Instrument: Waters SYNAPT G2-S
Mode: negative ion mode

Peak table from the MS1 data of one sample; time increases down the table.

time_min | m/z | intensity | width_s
10.15 | 369.170 | 1.7e3 | 5
10.15 | 180.955 | 2.6e2 | 28
10.17 | 529.058 | 4.0e2 | 15
10.17 | 433.233 | 2.8e2 | 11
10.17 | 920.536 | 2.7e2 | 10
10.17 | 256.844 | 2.6e2 | 19
10.17 | 407.186 | 2.5e2 | 8
10.18 | 216.853 | 9.0e2 | 43
10.18 | 557.004 | 3.7e2 | 14
10.20 | 435.200 | 4.2e2 | 11
10.20 | 141.923 | 2.8e2 | 32
10.22 | 134.894 | 1.4e3 | 49
10.22 | 433.327 | 2.8e2 | 3
10.23 | 232.976 | 3.1e2 | 23
10.23 | 303.158 | 2.5e2 | 17
10.25 | 200.858 | 8.1e2 | 26
10.25 | 183.950 | 6.8e2 | 59
10.25 | 263.057 | 6.4e2 | 11
10.25 | 228.977 | 2.5e2 | 9
10.28 | 369.169 | 1.9e3 | 5
10.28 | 347.183 | 5.3e2 | 17
10.31 | 205.965 | 1.1e3 | 48
10.31 | 669.447 | 5.5e2 | 5
10.31 | 168.988 | 3.6e2 | 62
10.31 | 578.982 | 2.8e2 | 5
10.35 | 864.592 | 4.0e2 | 39
10.35 | 937.489 | 3.2e2 | 6
10.35 | 218.985 | 2.5e2 | 37
10.37 | 182.949 | 4.1e3 | 57
10.37 | 141.939 | 4.1e2 | 12
10.37 | 937.502 | 2.6e2 | 25
10.38 | 437.215 | 4.8e2 | 13
10.38 | 130.041 | 4.0e2 | 5
10.38 | 526.033 | 2.7e2 | 19
10.40 | 144.923 | 5.1e2 | 52
10.40 | 191.950 | 4.8e2 | 41
10.40 | 422.979 | 2.7e2 | 36
10.40 | 453.388 | 2.5e2 | 6
10.42 | 153.018 | 4.3e2 | 21
10.42 | 228.979 | 2.7e2 | 11
